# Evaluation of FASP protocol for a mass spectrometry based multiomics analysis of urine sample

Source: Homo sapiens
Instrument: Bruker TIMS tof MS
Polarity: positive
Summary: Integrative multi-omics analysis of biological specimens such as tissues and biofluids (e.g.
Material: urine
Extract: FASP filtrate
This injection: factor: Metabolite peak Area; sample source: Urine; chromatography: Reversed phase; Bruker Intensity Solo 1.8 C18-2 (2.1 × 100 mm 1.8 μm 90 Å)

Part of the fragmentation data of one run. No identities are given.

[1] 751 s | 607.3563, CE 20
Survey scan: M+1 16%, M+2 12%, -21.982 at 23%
607.3591:100 605.5382:14 584.7028:2 584.4824:2 567.7142:2 556.0347:2 533.7003:2 524.3156:4 494.5661:2 464.2478:4 459.1698:5 456.2066:2 448.0555:2 439.7899:2 437.2330:6 315.0033:8 312.2650:2 212.1891:2 208.9051:2 200.0416:2 184.8860:10 168.1964:2 166.1845:2 150.0604:2 126.0535:3 73.0471:13

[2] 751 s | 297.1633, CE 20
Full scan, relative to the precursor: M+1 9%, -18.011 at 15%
297.1633:100 290.1118:3 274.0765:3 272.7615:3 261.8969:3 249.2641:3 244.8667:3 220.9918:14 214.1676:13 173.1489:3 166.9512:3 162.1249:3 81.1071:3 46.0645:24

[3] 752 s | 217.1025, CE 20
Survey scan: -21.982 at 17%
184.1557:19 146.0928:26 136.0283:45 133.0114:72 118.9972:94 114.9860:79 50.9437:19 46.9939:100

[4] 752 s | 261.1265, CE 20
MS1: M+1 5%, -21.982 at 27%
261.1281:100 214.1719:10 152.0258:27 144.9524:15 67.0286:47

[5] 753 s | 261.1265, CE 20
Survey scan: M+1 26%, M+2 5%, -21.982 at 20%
261.1262:100 253.8158:7 240.0309:7 221.8343:7 169.0369:32 158.9288:7 138.1259:7 130.9747:35 122.9725:20 118.9396:31 55.9319:38 48.0665:7

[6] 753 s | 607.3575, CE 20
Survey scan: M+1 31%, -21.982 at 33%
607.3585:100 600.2001:5 551.2492:5 521.4192:5 482.5152:5 478.8006:5 472.9274:5 463.2411:24 426.3116:16 417.8895:14 348.4079:5 345.2704:26 328.3367:5 320.7260:5 283.2626:30 212.2441:5 163.1472:17 160.0821:5 158.1214:5 105.9691:5 92.1173:5 67.0669:5 46.0078:5

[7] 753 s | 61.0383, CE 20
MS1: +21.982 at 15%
53.0196:100 51.2695:100 45.2624:100

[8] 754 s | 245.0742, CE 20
226.9764:23 181.2452:21 165.0601:86 158.8277:21 148.6984:21 131.0460:100 112.5415:21 67.2627:21 64.3230:21 58.8094:21 57.6866:21 52.6175:21 46.4031:21 43.0548:98

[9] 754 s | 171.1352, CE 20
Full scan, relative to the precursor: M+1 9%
99.8001:12 92.1640:12 73.3741:12 57.0687:100 54.8933:12 51.7749:12 46.0271:27

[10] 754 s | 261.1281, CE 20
261.1279:100 235.9745:18 216.9201:7 209.4871:7 202.0746:35 195.2204:7 152.3467:7 146.5101:7 129.0688:36 122.9301:7 115.7876:7 94.4795:7 94.0385:7 93.9105:7 71.3393:7 56.9726:7 54.2072:7 41.0379:42

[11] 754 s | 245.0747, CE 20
245.0781:23 152.2342:10 149.9391:10 141.9851:70 133.3050:10 116.6314:10 95.3262:10 95.0583:37 89.4829:10 88.7856:10 74.8435:10 72.3598:10 67.6228:10 64.7372:10 57.0684:100 55.0525:85 54.3948:10 42.1764:10 41.2587:33 41.0379:15 40.8719:10

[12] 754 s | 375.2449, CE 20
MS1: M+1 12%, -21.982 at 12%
375.2462:100 362.0606:1 331.0797:5 304.2954:1 300.8452:2 297.2574:7 271.8900:1 264.0272:6 198.9695:7 181.8594:1 135.0086:6 121.1141:1 100.8928:1 80.9473:6 77.0391:11 51.9629:1 45.0331:7

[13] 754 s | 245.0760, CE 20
245.0763:37 195.7962:13 179.0514:100 177.8461:13 156.9161:13 134.9998:13 127.8224:13 124.1915:13 123.2963:13 103.9371:13 97.8502:13 94.3466:13 91.4863:13 85.0986:19 84.0412:26 57.0685:60 49.6950:13 47.2700:13 43.0540:24 40.2693:13

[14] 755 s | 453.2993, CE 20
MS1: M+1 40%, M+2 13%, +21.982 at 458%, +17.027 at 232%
441.3273:5 436.3613:28 427.3280:5 419.9201:5 393.2361:25 392.0897:27 389.9981:5 387.2068:20 352.2090:18 335.0815:29 313.1022:21 306.9883:5 275.1211:24 228.0480:5 227.9293:5 218.2161:5 215.8497:5 208.0235:12 200.9984:15 180.0055:10 172.1379:100 171.1350:56 155.1570:5 128.9602:20 114.0253:5 100.9294:12 59.0316:22 57.0702:27

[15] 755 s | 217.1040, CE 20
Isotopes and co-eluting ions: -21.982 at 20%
212.1891:13 142.0529:13 115.0023:81 85.9795:13 59.0289:71 45.0144:100

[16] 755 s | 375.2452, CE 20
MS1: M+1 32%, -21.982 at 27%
375.2463:100 371.1851:1 326.9056:6 320.0767:7 316.2438:1 285.3210:1 284.2647:5 278.1979:1 261.2186:5 245.0418:5 210.0862:4 209.1276:4 163.1055:3 148.0019:7 49.0544:1

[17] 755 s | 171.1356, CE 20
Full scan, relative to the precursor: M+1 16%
138.9399:100 82.1181:100 73.0836:100 66.9820:100

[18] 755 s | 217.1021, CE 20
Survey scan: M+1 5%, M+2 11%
204.9733:64 153.0396:66 141.1570:18 133.0116:32 118.9956:52 118.0646:78 111.0409:18 96.9349:100 82.0693:96

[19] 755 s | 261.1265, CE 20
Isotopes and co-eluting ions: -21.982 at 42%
261.1295:100 227.9340:65 157.9890:15 143.0401:58 135.0105:48 126.9531:15 120.1198:15 110.0362:15 45.0322:21

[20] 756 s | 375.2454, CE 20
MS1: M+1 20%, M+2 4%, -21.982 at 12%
375.2441:100 357.1666:6 290.8323:2 284.1237:4 269.2065:2 234.9686:10 196.9747:8 163.1088:6 154.9299:6 150.9643:7 67.0309:2 62.9799:6 61.0800:2 57.0722:10

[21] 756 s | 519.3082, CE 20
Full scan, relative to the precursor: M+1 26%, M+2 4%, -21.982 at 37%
519.3137:100 488.4821:7 482.8052:7 461.0231:7 440.1232:19 440.0992:29 374.0248:7 371.7610:38 361.8992:7 338.3745:7 314.9872:7 293.1804:30 273.9749:46 266.7443:7 230.0461:7 221.9986:27 184.0704:28 138.9880:7 128.0748:7 124.9979:34 123.1140:15

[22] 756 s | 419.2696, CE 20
419.2714:100 403.2409:28 361.0714:19 360.2203:14 359.0702:6 358.8677:6 311.2905:20 295.0186:24 281.8116:6 265.2501:25 265.0233:12 264.7637:6 260.2665:6 242.1176:19 202.0385:18 178.0097:6 167.0343:27 155.0066:27 148.9710:28 114.8862:6 60.9229:6

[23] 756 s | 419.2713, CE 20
419.2717:100 400.2485:6 360.0150:5 359.0671:11 353.1504:6 327.2321:11 318.0749:14 312.2929:11 298.9402:10 294.9424:3 294.8506:3 283.0365:26 254.0204:14 250.1380:18 243.1722:7 237.2872:3 201.1162:13 170.0667:14 135.0415:10 97.9870:3 95.0716:3

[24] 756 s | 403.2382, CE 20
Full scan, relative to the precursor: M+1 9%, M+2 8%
403.2384:100 389.9484:8 372.9556:8 370.8642:8 337.6983:8 335.0765:18 314.1565:8 290.8856:38 275.2435:8 249.0507:8 180.9745:8 161.1178:8 129.0660:38 115.9536:23 87.0174:8 71.9459:8

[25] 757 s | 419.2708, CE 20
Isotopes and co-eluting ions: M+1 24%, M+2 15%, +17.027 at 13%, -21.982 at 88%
419.2719:100 409.3148:12 405.1719:4 404.1539:4 403.9580:4 398.3828:4 383.8335:4 374.0396:15 373.1200:13 351.0209:4 341.2599:16 333.1537:14 319.0310:12 283.0630:17 264.0373:15 247.2363:16 245.1817:23 219.0619:19 217.0334:7 213.0436:21 207.2092:14 201.1279:4 177.0190:17 167.0341:19 155.0083:20 135.1151:15 104.1148:13 52.9991:15

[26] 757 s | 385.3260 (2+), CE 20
571.3307:22 402.2691:20 388.2373:14 387.2315:100 340.1639:15 338.3396:29 289.2071:20 268.9526:9 250.1058:28 236.2535:9 236.2354:37 199.0185:14 198.0525:32 184.0724:55 159.1132:19 158.1332:19 153.9959:19 148.9879:20 138.0772:12 109.1017:42 86.0959:39 73.0259:27 60.0792:42 57.0708:15 50.9538:5 46.4181:5 45.5738:5 40.4230:5

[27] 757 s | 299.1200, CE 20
283.2329:24 281.2185:33 255.2070:29 209.3277:60 195.1212:45 189.1636:48 187.0295:44 179.1435:48 139.4201:10 124.4158:10 117.6026:10 115.0535:29 103.4458:10 60.0795:81 55.0555:41 45.0327:13 44.0494:36 43.0536:100 43.0166:40 41.0380:48

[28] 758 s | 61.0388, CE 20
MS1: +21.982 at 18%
53.5611:100 41.3880:100

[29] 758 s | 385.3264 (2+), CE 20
387.2841:15 387.2311:7 340.3522:17 320.8547:12 293.0351:10 264.2652:51 262.2505:14 253.1929:11 195.0642:16 184.0704:100 166.3182:4 163.9030:16 139.1326:4 130.1321:4 124.9972:25 105.0682:44 86.0963:26 84.3088:4 83.6434:4 79.0524:25 77.8759:4 74.1949:4 60.0878:32 58.2706:4 55.0539:21 53.0562:4 48.2869:4 48.1210:4

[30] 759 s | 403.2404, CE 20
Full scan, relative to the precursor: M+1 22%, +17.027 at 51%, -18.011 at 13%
403.2386:100 385.3322:9 345.1595:8 341.6785:4 319.1484:14 239.0992:4 124.9983:12 106.9031:4 95.1146:4

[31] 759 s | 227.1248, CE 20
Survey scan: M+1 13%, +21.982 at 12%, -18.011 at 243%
145.0981:100 140.8322:14 77.0350:80 44.0254:14 43.0174:89

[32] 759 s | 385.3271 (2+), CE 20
484.1012:10 480.2117:10 468.1033:10 460.7329:10 434.6369:10 395.2827:38 388.4539:10 287.4969:10 276.0994:10 265.6237:10 265.2314:37 249.9117:32 204.8473:10 184.2025:16 184.0862:13 184.0692:100 165.0498:30 134.4817:10 133.4956:10 132.2383:10 98.9447:10 84.7814:10 57.0320:76 53.3153:10 45.7117:53 45.0324:39 44.3032:10 41.0383:17

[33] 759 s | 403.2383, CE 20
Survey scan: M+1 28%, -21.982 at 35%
403.2387:100 381.2700:24 363.0362:24 361.9796:11 353.7589:5 342.3060:16 326.9711:5 325.9431:28 324.1524:27 307.9883:19 303.0163:20 277.2340:5 184.0706:18 180.0411:5 166.8294:5 149.1770:9 129.8561:5

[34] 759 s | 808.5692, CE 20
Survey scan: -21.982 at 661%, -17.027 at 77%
808.5812:42 806.5628:20 781.6108:17 751.5640:12 749.5485:12 747.4910:11 671.0803:10 652.5251:16 627.5243:11 626.5782:17 626.5154:15 625.5043:26 624.5583:33 623.4987:20 604.5236:14 603.5250:38 602.4863:12 577.5159:15 514.9581:10 465.2385:13 454.5496:11 354.2911:14 352.0367:13 185.0730:26 184.0921:18 184.0718:100 147.9844:25 146.9797:42

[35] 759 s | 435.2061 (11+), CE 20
659.3732:12 610.4438:13 560.9971:5 551.3821:5 530.7922:5 492.7956:5 479.1652:5 478.2436:5 437.2296:14 437.1848:100 395.3051:5 379.1551:13 326.1048:19 315.1617:11 315.0642:7 302.1491:31 278.0617:27 194.9990:14 184.0700:30 151.5427:5 117.3369:5 107.0807:27 105.2439:5 80.0490:5 68.9541:5 67.3530:5 45.5802:5 43.0201:8

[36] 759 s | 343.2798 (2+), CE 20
317.7885:14 266.3402:30 238.9850:45 223.1942:12 209.0553:77 189.4746:12 184.0702:100 175.1466:47 166.0573:52 157.4343:12 149.5583:12 148.0012:63 141.3699:12 139.1081:84 136.5823:12 125.7747:12 120.0888:12 96.0876:56 86.3267:12 82.5745:12 78.8414:12 73.9974:12 55.7901:12 51.4903:12 43.0590:38 42.1356:12 41.2153:12 40.7173:12

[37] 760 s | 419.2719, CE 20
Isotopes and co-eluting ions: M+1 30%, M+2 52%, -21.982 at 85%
419.2715:100 410.3325:18 401.0066:4 368.2114:4 326.3518:4 324.1862:4 317.7101:4 293.1044:4 262.9837:12 245.1793:7 217.0285:31 213.8731:25 202.8747:4 188.0429:21 184.0703:13 182.9462:4 181.0977:21 155.9862:19 155.0066:28 143.0490:26 137.9228:4 85.1017:11 46.9766:4

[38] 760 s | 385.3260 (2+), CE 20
306.1739:16 264.2635:100 245.4918:5 215.9538:22 213.9189:5 206.2782:5 192.9214:5 186.0757:21 184.0712:58 183.6974:5 165.0556:24 160.0582:23 153.0498:5 136.4060:5 126.2775:5 125.8117:5 109.0853:5 95.5273:5 93.3721:5 91.4743:5 91.0509:18 78.4651:5 77.5350:5 63.7633:6 57.0699:32 55.0543:26 46.8388:5 45.7810:5

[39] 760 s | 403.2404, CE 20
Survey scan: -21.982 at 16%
403.2395:100 358.2038:31 355.2740:8 343.0360:18 342.8997:8 342.2488:24 328.0121:8 308.2446:25 294.1435:49 201.9847:8 200.9674:8 193.9995:43 188.2219:8 179.2070:8 129.1379:14 125.9916:8 91.0388:8 56.9750:8 51.0054:8

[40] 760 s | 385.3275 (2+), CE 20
584.5706:49 543.5272:29 367.3337:81 265.2652:70 236.2329:52 213.2551:12 200.9474:12 189.0209:58 185.0735:49 184.0701:45 183.5377:12 162.2530:12 128.9446:75 124.9987:77 114.5260:12 103.0500:60 89.4889:12 83.9858:12 72.0782:52 69.5060:12 69.0690:67 68.0488:100 67.0643:12 62.5604:12 60.0430:79 48.8642:12 48.5209:12 41.0560:12

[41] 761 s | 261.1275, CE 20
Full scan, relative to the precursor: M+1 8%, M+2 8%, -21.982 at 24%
261.1274:100 161.1856:10 115.1256:10 102.0708:10 44.0254:10 43.0538:64

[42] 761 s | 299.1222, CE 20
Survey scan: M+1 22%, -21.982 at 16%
299.1247:71 274.0531:16 257.1223:93 78.0174:16 46.0635:100

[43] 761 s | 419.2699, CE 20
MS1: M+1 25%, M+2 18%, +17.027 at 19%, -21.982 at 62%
419.2710:100 411.8237:20 410.3008:41 389.6691:4 383.6734:4 353.9806:4 345.1094:4 326.8286:13 319.8259:4 317.2172:4 310.0083:4 265.2494:10 262.2475:13 253.0952:4 245.1830:7 238.7615:4 175.1487:18 167.0341:25 165.0912:11 157.8744:4 155.0081:38 128.9786:25 125.9334:26 101.9597:4 90.9669:4 86.9353:4 67.0538:30 63.0262:4

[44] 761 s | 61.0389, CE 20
52.2828:100 50.3018:100 47.6360:100 43.9837:100

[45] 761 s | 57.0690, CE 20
56.9373:100

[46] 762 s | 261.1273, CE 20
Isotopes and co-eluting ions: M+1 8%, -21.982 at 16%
261.1278:100 187.7865:7 179.0976:7 149.1357:7 118.9067:7 72.9347:44 56.9382:7 54.0534:7 43.9107:7 42.9837:13

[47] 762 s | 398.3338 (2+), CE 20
478.3292:16 400.0700:28 369.3831:20 363.2346:23 291.2297:16 281.1759:16 271.1494:37 264.2650:17 262.2487:26 255.1222:18 186.0741:24 184.0711:100 133.0257:20 132.9009:30 124.9977:26 121.0670:16 104.0541:21 93.0672:42 90.0610:29 83.6940:21 71.0841:59 61.0395:19 57.0676:34 55.0532:51 51.0224:27 46.0632:26 45.0326:97 43.0539:27

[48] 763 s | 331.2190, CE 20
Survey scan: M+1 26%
331.2192:100 286.2191:15 277.8834:15 273.2445:15 271.1677:59 263.8641:75 255.1725:80 154.1213:72 150.9610:67 136.9425:15 93.0675:39 83.9023:15 71.8766:15 57.0341:82

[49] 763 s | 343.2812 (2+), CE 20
447.3240:66 440.5286:15 408.6150:15 383.1255:15 366.2597:15 358.5551:15 345.1845:48 329.6224:15 284.0937:57 271.2405:77 262.1388:66 255.2476:15 210.9455:15 199.2776:15 186.8616:15 184.0706:80 161.0759:15 143.1809:15 123.9464:20 114.8862:15 92.2788:15 80.0743:15 71.6955:15 68.4577:15 63.3861:15 43.0548:100 42.7993:15 40.4870:15

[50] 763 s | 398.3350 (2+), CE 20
355.2153:26 349.3355:23 321.2014:40 271.1475:46 264.2652:100 262.2511:55 249.1302:25 184.1631:12 184.0699:86 166.0929:17 165.0897:35 150.1028:29 140.0764:19 124.9984:41 112.9874:35 89.0587:24 84.0445:21 79.0536:30 73.0261:49 61.0381:27 57.0851:34 57.0677:46 55.4174:7 55.0156:7 45.0323:28 43.0548:46 41.0381:28 40.9693:38

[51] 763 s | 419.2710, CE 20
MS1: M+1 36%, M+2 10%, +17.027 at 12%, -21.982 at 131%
419.2718:100 402.8184:3 341.2599:18 324.7977:3 317.3124:3 276.9358:3 276.3345:3 265.2474:10 265.0833:16 238.9508:10 199.0259:6 189.1096:23 173.0763:16 158.9718:13 122.9872:16 114.9472:20 95.0840:23 82.0698:17 80.9446:16 70.9813:3 68.0563:11 67.0257:3 55.0520:15 43.0465:15 41.0381:37
